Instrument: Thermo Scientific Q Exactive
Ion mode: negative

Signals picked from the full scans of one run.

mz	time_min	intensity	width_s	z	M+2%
170.046	11.99	1.6e5	8	-	-
144.066	12.00	4.2e5	8	-	-
278.981	12.00	1.3e5	14	-	-
223.020	12.06	1.2e5	93	-	-
143.991	12.06	1.3e5	46	-	-
255.047	12.08	1.5e5	26	-	-
119.947	12.10	1.9e5	52	-	-
240.036	12.13	1.6e5	21	-	-
126.905	12.15	2.4e5	63	-	-
256.082	12.16	1.5e5	12	1	-
212.093	12.18	5.0e5	11	1	-
129.019	12.25	3.2e5	25	-	-
308.099	12.30	2.3e5	26	-	-
359.125	12.37	1.5e5	12	1	-
179.038	12.38	7.1e5	19	-	-
245.114	12.39	1.8e5	13	-	-
162.960	12.40	1.4e5	32	-	-
156.024	12.45	3.7e5	13	1	5
101.981	12.45	1.5e5	44	-	-
243.092	12.46	4.2e5	13	-	-
140.029	12.46	2.8e5	13	-	-
184.018	12.46	1.5e5	13	-	-
124.010	12.46	3.7e5	13	1	6
181.009	12.47	2.1e5	52	-	-
144.975	12.47	1.5e5	48	-	-
106.041	12.48	6.0e5	9	-	-
100.986	12.50	2.0e5	48	-	-
172.958	12.51	1.9e5	57	-	-
391.571	12.51	2.4e5	9	-	-
784.149	12.53	4.3e5	10	1	-
125.900	12.62	1.3e5	3	-	-
123.989	12.64	3.9e5	51	-	-
98.967	12.66	4.7e5	2	-	-
135.895	12.66	4.7e5	2	-	-
132.900	12.66	2.2e5	2	-	-
137.892	12.66	1.6e5	3	-	-
236.980	12.67	1.8e5	14	-	-
288.109	12.67	1.7e5	7	1	-
125.900	12.68	1.6e5	4	-	-
173.984	12.68	1.4e5	16	-	-
153.998	12.68	1.2e5	15	-	-
144.066	12.71	1.5e5	21	-	-
117.004	12.73	1.3e5	67	-	-
132.966	12.75	1.7e5	2	-	-
133.064	12.75	1.6e5	3	-	-
124.007	12.77	1.3e5	23	-	-
159.015	12.78	3.6e5	52	1	16
664.117	12.80	4.2e5	6	-	-
133.065	12.80	3.2e5	2	-	-
342.074	12.80	1.9e5	9	1	-
132.966	12.80	4.1e5	2	-	-
347.103	12.82	3.8e5	9	1	-
82.030	12.82	1.4e5	4	-	-
321.095	12.82	2.9e5	9	-	-
134.096	12.82	1.2e5	5	-	-
205.071	12.83	1.8e5	10	-	-
156.991	12.84	5.4e5	139	1	-
107.036	12.84	2.0e5	6	-	-
95.025	12.84	2.9e5	77	-	-
92.025	12.84	1.3e5	9	-	-
115.007	12.85	2.6e5	131	1	-
148.063	12.85	2.4e5	7	-	-
133.997	12.85	1.3e5	4	-	-
179.038	12.87	7.1e5	17	-	-
302.045	12.87	2.3e5	8	-	-
217.992	12.88	5.8e5	11	-	-
132.964	12.88	6.3e5	3	-	-
118.010	12.88	1.3e5	2	-	-
133.063	12.89	6.4e5	3	-	-
118.092	12.89	1.6e5	3	-	-
278.000	12.89	1.2e5	52	-	-
203.029	12.89	3.6e5	5	-	-
235.953	12.90	3.1e5	50	-	-
118.010	12.90	1.8e5	2	-	-
158.043	12.90	1.6e5	10	-	-
278.012	12.90	1.3e5	9	-	-
101.061	12.91	4.6e5	3	-	-
296.942	12.91	1.8e5	33	-	-
202.033	12.91	1.2e5	9	-	-
72.993	12.91	3.8e5	11	-	-
200.054	12.93	4.8e5	20	1	-
147.946	12.93	2.0e5	15	-	-
259.091	12.93	1.4e5	5	-	-
231.023	12.94	4.6e5	5	-	-
194.039	12.94	1.5e5	12	-	-
122.022	12.94	1.4e5	33	-	-
118.009	12.94	2.4e5	1	-	-
71.013	12.95	6.6e5	3	-	-
262.093	12.95	4.4e5	6	1	-
325.088	12.95	1.2e5	5	-	-
119.976	12.96	2.7e5	47	-	-
146.104	12.96	2.6e5	2	-	-
127.897	12.96	6.4e5	3	-	-
116.007	12.96	2.7e5	26	-	-
232.939	12.96	1.8e5	8	-	-
267.072	12.96	1.7e5	12	-	-
386.033	12.97	2.9e5	12	-	-
294.013	12.97	1.7e5	17	-	-
74.024	12.97	7.4e5	12	-	-
101.061	12.97	4.5e5	3	-	-
337.063	12.97	1.4e5	8	-	-
133.063	12.98	7.6e5	5	-	-
236.988	12.98	8.1e5	20	-	-
127.897	12.98	8.0e5	12	-	-
73.029	12.98	7.6e5	5	-	-
72.009	12.98	6.4e5	8	-	-
72.993	12.98	3.8e5	30	-	-
209.041	12.98	3.3e5	16	-	-
279.035	12.98	2.5e5	19	-	-
287.086	12.98	2.0e5	14	-	-
259.062	12.98	1.2e5	8	-	-
260.057	12.99	4.8e5	10	-	-
394.135	12.99	1.6e5	6	-	-
120.055	13.00	1.7e5	23	-	-
72.009	13.00	6.1e5	6	-	-
296.952	13.00	3.3e5	16	-	-
146.104	13.03	6.1e5	5	1	-
101.061	13.03	4.9e5	12	-	-
133.065	13.03	4.8e5	5	-	-
156.991	13.03	4.2e5	10	-	-
367.056	13.03	3.3e5	18	-	-
235.991	13.03	2.2e5	18	-	-
118.093	13.03	1.8e5	5	-	-
298.947	13.03	1.6e5	16	-	-
306.253	13.03	1.6e5	6	-	-
193.065	13.03	1.6e5	6	-	-
457.155	13.03	1.2e5	5	-	-
315.081	13.06	7.2e5	12	1	-
293.099	13.06	5.1e5	10	1	-
228.036	13.06	3.9e5	11	-	-
245.971	13.06	3.7e5	12	1	-
310.102	13.06	3.6e5	12	-	-
404.057	13.06	2.8e5	10	2	-
261.986	13.06	2.4e5	10	-	-
118.009	13.06	2.3e5	18	-	-
808.118	13.06	1.9e5	8	-	-
183.970	13.06	1.8e5	12	-	-
228.049	13.09	7.5e5	12	1	-
147.043	13.09	5.9e5	10	-	-
305.045	13.09	4.8e5	26	-	-
475.112	13.09	2.9e5	12	1	-
595.204	13.09	2.9e5	9	1	-
175.036	13.09	2.6e5	8	-	-
272.089	13.11	9.1e5	14	1	-
613.160	13.11	7.9e5	8	1	15
87.009	13.11	6.2e5	7	-	-
361.996	13.11	1.9e5	14	-	-
635.143	13.11	1.6e5	13	1	-
288.066	13.11	1.3e5	13	-	-
352.153	13.11	1.2e5	7	-	-
440.132	13.14	8.1e5	9	1	-
382.550	13.14	6.5e5	10	2	-
220.119	13.14	3.6e5	8	-	-
225.017	13.14	3.3e5	10	-	-
370.127	13.14	2.1e5	8	-	-
406.002	13.14	2.0e5	15	-	-
399.046	13.14	2.0e5	7	-	-
328.080	13.14	1.5e5	8	-	-
369.072	13.14	1.4e5	13	-	-
241.012	13.14	1.2e5	8	-	-
144.078	13.17	9.3e5	10	-	-
336.050	13.17	3.8e5	9	-	-
563.123	13.17	3.1e5	9	-	-
312.936	13.17	1.8e5	10	-	-
325.034	13.17	1.6e5	7	-	-
130.062	13.17	1.5e5	12	-	-
171.041	13.17	1.5e5	7	-	-
217.072	13.17	1.4e5	7	-	-
317.099	13.20	2.7e5	7	-	-
189.088	13.20	1.4e5	12	-	-
73.029	13.23	7.5e5	53	-	-
100.004	13.23	3.3e5	169	-	-
203.067	13.23	2.6e5	10	-	-
273.038	13.23	2.1e5	9	-	-
287.073	13.23	2.1e5	14	-	-
628.056	13.23	1.9e5	9	-	-
337.034	13.23	1.9e5	12	-	-
122.025	13.26	8.0e5	20	1	-
101.072	13.26	7.3e5	11	-	-
167.044	13.26	6.9e5	15	-	-
88.988	13.26	6.0e5	19	-	-
303.035	13.26	4.5e5	10	2	-
390.056	13.26	3.4e5	6	-	-
132.868	13.26	2.8e5	27	-	-
107.025	13.26	2.7e5	11	-	-
289.067	13.26	2.2e5	8	-	-
109.041	13.26	2.2e5	20	-	-
142.051	13.26	1.6e5	9	-	-
325.077	13.26	1.4e5	17	-	-
261.002	13.26	1.3e5	12	-	-
229.044	13.26	1.2e5	15	-	-
265.011	13.29	7.9e5	11	-	-
174.937	13.29	7.6e5	6	-	-
145.119	13.29	7.3e5	12	1	-
97.959	13.29	7.1e5	11	-	-
87.009	13.29	6.0e5	11	-	-
313.113	13.29	5.6e5	12	1	-
353.077	13.29	5.1e5	8	-	-
216.909	13.29	5.0e5	6	-	-
402.028	13.29	4.6e5	11	-	-
125.036	13.29	4.5e5	12	-	-
535.037	13.29	3.1e5	8	-	-
79.957	13.29	3.0e5	15	-	-
118.942	13.29	2.7e5	8	-	-
196.923	13.29	2.4e5	6	-	-
178.963	13.29	2.3e5	11	-	-
252.914	13.29	2.0e5	6	-	-
156.028	13.29	1.9e5	14	-	-
181.038	13.29	1.7e5	11	-	-
134.865	13.29	1.4e5	29	-	-
111.947	13.29	1.3e5	35	-	-
196.885	13.29	1.3e5	6	-	-
383.114	13.29	1.2e5	10	-	-
101.024	13.31	6.7e5	23	-	-
335.065	13.31	5.5e5	12	1	-
419.054	13.31	4.3e5	8	-	-
203.056	13.31	4.3e5	10	-	-
402.082	13.31	2.7e5	8	-	-
258.038	13.31	2.6e5	8	-	-
247.093	13.31	2.5e5	8	-	-
388.055	13.31	2.1e5	7	-	-
566.123	13.31	2.0e5	8	-	-
272.054	13.31	1.5e5	10	-	-
410.563	13.31	1.3e5	8	-	-
143.915	13.31	1.3e5	39	-	-
343.069	13.31	1.2e5	10	-	-
85.029	13.34	6.7e5	10	-	-
111.009	13.34	5.4e5	12	-	-
189.051	13.34	4.5e5	8	-	-
432.558	13.34	2.5e5	8	2	-
320.055	13.34	2.2e5	15	-	-
246.042	13.34	1.7e5	8	-	-
116.035	13.34	1.5e5	59	-	-
112.999	13.34	1.3e5	78	-	-
161.913	13.34	1.2e5	26	-	-
115.921	13.37	5.4e5	12	-	-
99.926	13.37	2.6e5	42	-	-
131.046	13.37	2.4e5	17	-	-
175.025	13.37	2.4e5	10	-	-
208.057	13.37	2.2e5	20	-	-
104.070	13.37	1.9e5	12	-	-
244.987	13.37	1.8e5	10	-	-
74.045	13.37	1.4e5	15	-	-
260.089	13.37	1.3e5	37	-	-
72.009	13.40	5.2e5	37	-	-
343.091	13.40	4.1e5	9	-	-
259.087	13.40	2.5e5	7	-	-
282.020	13.40	2.4e5	9	-	-
587.029	13.40	2.4e5	10	-	-
172.018	13.40	1.6e5	7	-	-
319.072	13.40	1.3e5	10	-	-
270.931	13.43	7.4e5	8	-	-
168.991	13.43	7.2e5	10	-	-
235.046	13.43	7.0e5	10	-	-
252.486	13.43	6.7e5	8	-	-
505.978	13.43	4.8e5	10	-	-
194.906	13.43	4.7e5	13	-	-
186.038	13.43	3.0e5	14	-	-
210.910	13.43	2.8e5	8	-	-
88.004	13.43	2.7e5	74	-	-
268.916	13.43	2.2e5	8	-	-
114.020	13.43	2.0e5	34	-	-
104.069	13.43	1.7e5	14	-	-
196.895	13.43	1.4e5	8	-	-
217.035	13.43	1.2e5	7	-	-
317.075	13.43	1.2e5	8	-	-
205.035	13.46	5.7e5	13	1	-
610.113	13.46	4.9e5	8	1	-
234.002	13.46	2.4e5	10	-	-
343.020	13.46	2.1e5	5	-	-
261.072	13.46	2.1e5	8	-	-
236.023	13.46	2.1e5	10	-	-
304.044	13.46	1.6e5	8	-	-
247.971	13.48	6.0e5	20	1	37
386.062	13.48	1.9e5	5	-	-
304.553	13.48	1.6e5	10	2	-
104.002	13.48	1.3e5	8	-	-
290.099	13.51	2.7e5	12	-	-
296.051	13.51	1.9e5	7	-	-
253.009	13.51	1.5e5	12	-	-
146.966	13.51	1.4e5	10	-	-
236.030	13.51	1.3e5	8	-	-
247.057	13.54	2.1e5	10	-	-
256.096	13.54	1.7e5	10	-	-
275.088	13.54	1.7e5	10	-	-
361.138	13.54	1.5e5	8	-	-
190.036	13.54	1.4e5	10	-	-
197.022	13.54	1.4e5	10	-	-
292.072	13.54	1.4e5	7	-	-
166.975	13.57	9.0e5	10	-	-
355.088	13.57	1.8e5	10	-	-
98.967	13.57	1.7e5	32	-	-
289.010	13.60	6.8e5	8	2	-
535.084	13.60	5.1e5	10	2	-
100.986	13.60	1.2e5	22	-	-
187.109	13.62	7.1e5	10	1	-
162.893	13.62	1.4e5	14	-	-
288.084	13.62	1.2e5	10	-	-
229.012	13.65	3.4e5	18	-	-
508.012	13.65	2.0e5	14	1	-
547.121	13.65	1.6e5	8	-	-
487.100	13.65	1.3e5	8	-	-
445.053	13.68	4.6e5	8	-	-
117.929	13.68	3.1e5	14	-	-
287.100	13.68	2.9e5	10	-	-
322.044	13.68	2.6e5	8	-	-
604.069	13.68	2.1e5	8	-	-
652.171	13.68	1.2e5	7	-	-
639.104	13.71	9.2e5	7	2	-
335.024	13.71	8.9e5	9	2	-
158.939	13.71	7.0e5	9	-	-
640.103	13.71	6.8e5	7	2	-
668.563	13.71	3.9e5	7	-	-
306.067	13.71	3.8e5	7	-	-
667.565	13.71	2.9e5	7	-	-
689.046	13.71	2.5e5	7	1	55
633.127	13.71	2.4e5	9	-	-
336.024	13.71	2.1e5	9	-	-
401.130	13.71	2.0e5	14	-	-
234.976	13.71	1.7e5	35	-	-
341.109	13.71	1.6e5	15	-	-
425.081	13.74	9.2e5	12	1	9
294.484	13.74	7.4e5	8	2	-
586.526	13.74	6.8e5	7	-	-
362.051	13.74	5.4e5	9	-	-
217.003	13.74	5.3e5	64	-	-
597.511	13.74	4.9e5	5	-	-
481.000	13.74	4.8e5	12	1	53
289.033	13.74	4.5e5	9	-	-
402.011	13.74	3.3e5	10	-	-
541.021	13.74	2.8e5	9	-	-
311.469	13.74	2.7e5	7	-	-
174.992	13.74	2.7e5	27	-	-
528.958	13.74	2.2e5	5	-	-
303.131	13.74	2.0e5	9	-	-
306.960	13.74	1.6e5	10	-	-
543.016	13.74	1.4e5	9	-	-
190.933	13.74	1.4e5	10	-	-
361.996	13.74	1.3e5	9	-	-
765.041	13.76	8.1e5	8	1	45
96.938	13.76	6.2e5	10	-	-
264.473	13.76	5.9e5	7	-	-
516.972	13.76	5.5e5	7	2	-
239.016	13.76	3.4e5	14	-	-
184.001	13.76	3.0e5	12	-	-
251.103	13.76	1.8e5	7	-	-
466.107	13.76	1.6e5	7	-	-
252.992	13.76	1.4e5	10	2	-
382.017	13.76	1.3e5	8	-	-
207.114	13.76	1.2e5	7	-	-
709.121	13.80	7.7e5	8	1	-
281.972	13.80	6.4e5	8	-	-
313.462	13.80	5.6e5	10	-	-
523.999	13.80	5.4e5	14	1	-
370.978	13.80	4.8e5	10	-	-
289.115	13.80	3.5e5	7	-	-
251.961	13.80	3.2e5	8	-	-
564.952	13.80	3.2e5	8	-	-
178.960	13.80	3.0e5	19	-	-
454.976	13.80	3.0e5	10	-	-
338.988	13.80	2.5e5	17	-	-
863.018	13.80	2.4e5	12	-	-
807.098	13.80	1.5e5	7	-	-
523.057	13.80	1.5e5	8	-	-
439.085	13.80	1.4e5	12	-	-
238.981	13.82	7.5e5	19	-	-
300.950	13.82	5.7e5	10	2	-
80.963	13.82	5.4e5	7	-	-
701.942	13.82	5.3e5	14	-	-
723.911	13.82	3.6e5	10	1	-
282.962	13.82	3.3e5	14	-	-
240.977	13.82	2.7e5	14	-	-
243.039	13.82	1.9e5	12	-	-
349.938	13.82	1.6e5	8	-	-
621.976	13.82	1.4e5	12	-	-
288.996	13.82	1.2e5	15	-	-
194.860	13.85	6.5e5	10	-	-
87.009	13.85	5.6e5	51	-	-
198.983	13.85	3.1e5	51	-	-
161.045	13.85	3.0e5	14	-	-
202.012	13.85	1.8e5	19	-	-
268.983	13.85	1.3e5	12	-	-
380.939	13.85	1.2e5	12	-	-
78.982	13.88	8.5e5	8	-	-
195.032	13.88	8.0e5	12	-	-
134.943	13.88	5.5e5	13	-	-
276.937	13.88	4.3e5	15	1	11
177.010	13.88	3.5e5	12	-	-
412.869	13.88	3.4e5	14	-	-
580.938	13.88	3.1e5	12	-	-
610.800	13.88	3.0e5	25	-	-
490.881	13.88	2.4e5	8	-	-
404.053	13.88	2.1e5	19	-	-
125.900	13.88	1.9e5	7	-	-
314.893	13.88	1.9e5	12	-	-
194.900	13.88	1.7e5	33	-	-
278.949	13.88	1.6e5	13	-	-
374.914	13.88	1.4e5	10	-	-
97.974	13.90	6.8e5	19	-	-
198.918	13.90	5.9e5	20	-	-
